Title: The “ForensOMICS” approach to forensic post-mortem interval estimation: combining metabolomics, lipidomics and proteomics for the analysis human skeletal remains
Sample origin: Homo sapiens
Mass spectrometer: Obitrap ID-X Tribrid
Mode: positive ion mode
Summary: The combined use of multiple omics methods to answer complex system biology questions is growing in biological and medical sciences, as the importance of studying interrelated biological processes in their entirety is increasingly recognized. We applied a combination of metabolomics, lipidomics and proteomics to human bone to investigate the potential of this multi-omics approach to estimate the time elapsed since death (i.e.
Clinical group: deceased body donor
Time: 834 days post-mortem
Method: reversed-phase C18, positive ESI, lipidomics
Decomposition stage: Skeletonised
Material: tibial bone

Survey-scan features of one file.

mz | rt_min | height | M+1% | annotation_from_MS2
682.498 | 1.08 | 1.5e6 | - |
836.087 | 1.08 | 1.4e6 | 16 |
770.550 | 1.08 | 1.3e6 | 10 |
799.557 | 1.08 | 1.2e6 | - |
857.599 | 1.08 | 1.1e6 | - |
791.560 | 1.21 | 2.4e6 | - |
496.422 | 1.21 | 1.7e6 | 22 |
790.589 | 1.21 | 1.6e6 | 34 |
422.385 | 1.21 | 1.6e6 | 22 |
510.437 | 1.21 | 1.5e6 | 32 |
466.411 | 1.21 | 1.4e6 | 33 |
835.586 | 1.21 | 1.4e6 | 98 |
659.514 | 1.21 | 1.3e6 | 18 |
540.447 | 1.21 | 1.2e6 | - |
452.395 | 1.21 | 1.2e6 | 29 |
378.359 | 1.21 | 1.2e6 | 25 |
732.547 | 1.21 | 1.1e6 | 36 |
775.484 | 1.52 | 1.2e6 | - |
508.326 | 1.53 | 1.2e6 | 81 |
537.677 | 1.56 | 1.3e6 | - |
819.511 | 1.56 | 1.2e6 | 87 |
658.510 | 1.57 | 2.0e6 | - |
709.445 | 1.57 | 2.0e6 | 78 |
643.406 | 1.57 | 2.0e6 | 75 |
687.432 | 1.57 | 1.9e6 | 73 |
621.393 | 1.57 | 1.6e6 | 56 |
731.458 | 1.57 | 1.4e6 | 82 |
665.419 | 1.57 | 1.3e6 | 42 |
775.986 | 1.57 | 1.2e6 | - |
599.380 | 1.57 | 1.2e6 | 90 |
797.497 | 1.57 | 1.2e6 | - |
523.001 | 1.57 | 1.2e6 | - |
753.471 | 1.57 | 1.1e6 | 111 |
652.411 | 1.62 | 1.2e6 | - |
432.281 | 1.65 | 3.2e6 | 20 |
476.307 | 1.65 | 2.7e6 | 23 |
520.333 | 1.65 | 2.0e6 | 32 |
564.359 | 1.65 | 1.5e6 | - |
608.385 | 1.65 | 1.4e6 | - | C26H54O14 [M+NH4]+
495.257 | 1.65 | 1.2e6 | - |
388.255 | 1.66 | 2.2e6 | 24 |
397.209 | 1.69 | 2.4e6 | - |
412.220 | 1.69 | 1.7e6 | - |
424.220 | 1.69 | 1.4e6 | 23 |
419.191 | 1.69 | 1.2e6 | - |
438.235 | 1.69 | 1.1e6 | - |
519.255 | 1.69 | 1.1e6 | - |
355.198 | 1.71 | 1.6e6 | - |
601.374 | 1.73 | 1.2e6 | 76 |
557.348 | 1.74 | 1.5e6 | 60 |
513.322 | 1.74 | 1.3e6 | - |
812.506 | 1.75 | 1.7e6 | 72 |
811.503 | 1.75 | 1.4e6 | - |
535.335 | 1.75 | 1.4e6 | 72 |
469.296 | 1.80 | 1.1e6 | 52 |
744.453 | 1.82 | 3.2e6 | 41 | C38H66NO13+
788.479 | 1.82 | 3.1e6 | 41 |
832.505 | 1.82 | 3.1e6 | 39 |
819.513 | 1.82 | 2.8e6 | 100 |
826.521 | 1.82 | 2.7e6 | 92 |
609.379 | 1.82 | 2.7e6 | 70 |
565.353 | 1.82 | 2.7e6 | 57 |
587.366 | 1.82 | 2.5e6 | 67 |
876.531 | 1.82 | 2.5e6 | 43 |
920.557 | 1.82 | 2.0e6 | 37 |
811.000 | 1.82 | 1.7e6 | 41 |
491.309 | 1.82 | 1.5e6 | - |
818.008 | 1.82 | 1.4e6 | 99 |
697.432 | 1.82 | 1.3e6 | 97 |
964.583 | 1.82 | 1.3e6 | - |
543.340 | 1.82 | 2.6e6 | 70 |
1024.620 | 1.82 | 2.6e6 | 48 |
700.427 | 1.82 | 2.6e6 | 42 |
631.392 | 1.82 | 2.1e6 | 81 |
980.594 | 1.82 | 2.1e6 | 69 |
656.401 | 1.82 | 2.1e6 | 41 | C34H58NO11+
653.406 | 1.82 | 1.9e6 | 105 |
1068.646 | 1.82 | 1.9e6 | 54 |
675.419 | 1.82 | 1.5e6 | 92 |
1112.672 | 1.82 | 1.5e6 | 62 |
548.287 | 1.82 | 1.4e6 | 37 |
612.374 | 1.82 | 1.4e6 | 36 | C32H54NO10+
521.327 | 1.90 | 2.1e6 | 76 |
848.515 | 1.91 | 3.8e6 | 49 |
892.541 | 1.91 | 3.6e6 | 59 |
936.567 | 1.91 | 3.2e6 | 48 |
438.379 | 1.91 | 2.1e6 | - |
499.315 | 1.91 | 1.8e6 | 48 |
424.364 | 1.91 | 1.5e6 | - |
639.398 | 1.91 | 1.5e6 | 93 |
682.498 | 1.91 | 1.4e6 | - |
661.411 | 1.91 | 1.2e6 | 92 |
571.931 | 1.91 | 1.1e6 | - |
804.489 | 1.92 | 3.1e6 | 49 |
617.385 | 1.92 | 1.6e6 | 73 |
595.372 | 1.95 | 1.4e6 | 87 |
760.463 | 1.98 | 2.8e6 | 51 |
716.437 | 1.98 | 2.7e6 | 47 |
468.390 | 1.98 | 2.0e6 | - |
573.358 | 1.98 | 1.7e6 | 55 |
551.345 | 1.98 | 1.5e6 | 73 |
672.411 | 2.00 | 2.0e6 | 41 |
1040.630 | 2.00 | 1.2e6 | 74 |
996.604 | 2.03 | 1.8e6 | 62 |
628.384 | 2.03 | 1.3e6 | 42 | C36H54NO8+
952.577 | 2.04 | 2.0e6 | 61 |
908.551 | 2.06 | 1.9e6 | 66 |
864.525 | 2.10 | 2.0e6 | 56 |
820.499 | 2.10 | 1.8e6 | 58 |
459.297 | 2.10 | 1.7e6 | 26 |
810.557 | 2.10 | 1.3e6 | 39 |
766.531 | 2.11 | 1.6e6 | 37 |
722.505 | 2.14 | 1.7e6 | 39 |
776.473 | 2.14 | 1.2e6 | 51 |
678.479 | 2.15 | 1.4e6 | 40 | C35H68NO11+
354.266 | 2.19 | 1.6e6 | 23 |
634.453 | 2.19 | 1.4e6 | 32 | C33H64NO10+
448.291 | 2.24 | 1.7e6 | 31 |
590.427 | 2.24 | 1.4e6 | 33 |
546.401 | 2.25 | 1.5e6 | 33 |
557.413 | 2.25 | 1.3e6 | 51 |
732.547 | 2.25 | 1.3e6 | 33 |
688.521 | 2.28 | 1.6e6 | 41 |
644.494 | 2.29 | 1.9e6 | - |
530.348 | 2.34 | 1.3e7 | - |
485.290 | 2.34 | 3.4e6 | 31 |
502.317 | 2.36 | 2.3e6 | 33 |
531.351 | 2.37 | 4.7e6 | 19 |
821.570 | 2.37 | 2.3e6 | 36 |
556.442 | 2.37 | 2.1e6 | 35 |
843.583 | 2.37 | 1.7e6 | 96 |
583.076 | 2.37 | 1.2e6 | 86 |
865.596 | 2.37 | 1.2e6 | 87 |
553.725 | 2.38 | 1.7e6 | 83 |
568.401 | 2.38 | 1.5e6 | 90 |
496.341 | 2.39 | 1.4e6 | 29 | LPC 16:0, C24H50NO7P [M+H]+
799.557 | 2.44 | 3.0e6 | 77 |
822.072 | 2.44 | 1.8e6 | 24 |
755.531 | 2.45 | 4.2e6 | 82 |
777.544 | 2.45 | 3.8e6 | 85 |
645.503 | 2.45 | 2.5e6 | 44 |
939.753 | 2.45 | 2.2e6 | 62 |
639.487 | 2.45 | 1.9e6 | 38 |
643.488 | 2.45 | 1.3e6 | - |
531.387 | 2.45 | 1.3e6 | 32 |
517.372 | 2.45 | 1.2e6 | 21 |
487.361 | 2.45 | 1.1e6 | 30 |
733.518 | 2.51 | 5.5e6 | 81 |
711.505 | 2.53 | 6.9e6 | 81 |
689.492 | 2.55 | 8.5e6 | 75 |
667.479 | 2.57 | 1.2e7 | 69 |
645.466 | 2.59 | 1.1e7 | 32 |
383.343 | 2.59 | 1.5e6 | 30 |
710.486 | 2.62 | 1.2e6 | - |
623.453 | 2.63 | 1.3e7 | 70 |
601.440 | 2.63 | 1.2e7 | 70 |
645.968 | 2.63 | 7.8e6 | 13 |
480.380 | 2.63 | 4.0e6 | 33 |
724.500 | 2.63 | 2.5e6 | - | C40H70NO10+
1184.845 | 2.63 | 1.8e6 | 50 |
525.438 | 2.63 | 1.6e6 | - |
651.122 | 2.63 | 1.5e6 | 101 |
592.444 | 2.63 | 1.4e6 | - |
466.411 | 2.63 | 1.2e6 | - |
637.501 | 2.63 | 1.1e6 | 35 |
546.400 | 2.64 | 3.4e6 | 34 |
518.369 | 2.64 | 1.4e6 | 32 | C27H52NO8+
636.781 | 2.68 | 1.2e6 | 17 |
579.427 | 2.69 | 6.4e6 | 65 |
360.312 | 2.69 | 3.7e6 | 24 |
621.771 | 2.70 | 1.9e6 | 88 |
734.466 | 2.71 | 1.1e6 | 54 |
607.430 | 2.72 | 2.2e6 | 63 |
501.421 | 2.72 | 2.0e6 | 45 |
557.413 | 2.74 | 7.6e6 | 64 |
535.401 | 2.74 | 7.5e6 | 59 |
1052.766 | 2.74 | 6.4e6 | 58 |
857.599 | 2.74 | 6.1e6 | 82 |
879.612 | 2.74 | 5.6e6 | 91 |
1096.792 | 2.74 | 4.3e6 | 57 |
515.436 | 2.74 | 3.4e6 | 45 |
577.744 | 2.74 | 3.1e6 | 75 |
592.420 | 2.74 | 3.0e6 | 97 |
901.625 | 2.74 | 2.9e6 | 103 |
658.510 | 2.74 | 2.8e6 | - |
607.095 | 2.74 | 2.4e6 | 24 |
1140.818 | 2.74 | 2.2e6 | 68 |
424.354 | 2.74 | 2.0e6 | 24 |
746.563 | 2.74 | 1.9e6 | 38 |
527.436 | 2.74 | 1.9e6 | 21 |
554.463 | 2.74 | 1.5e6 | 42 |
923.638 | 2.74 | 1.5e6 | 107 |
790.588 | 2.74 | 1.4e6 | 30 |
584.473 | 2.74 | 1.4e6 | 43 |
496.422 | 2.74 | 1.4e6 | 25 |
394.353 | 2.74 | 1.2e6 | 16 |
834.614 | 2.74 | 1.2e6 | - |
563.069 | 2.79 | 3.5e6 | - |
513.889 | 2.79 | 2.8e6 | - |
1008.740 | 2.81 | 2.8e6 | 60 |
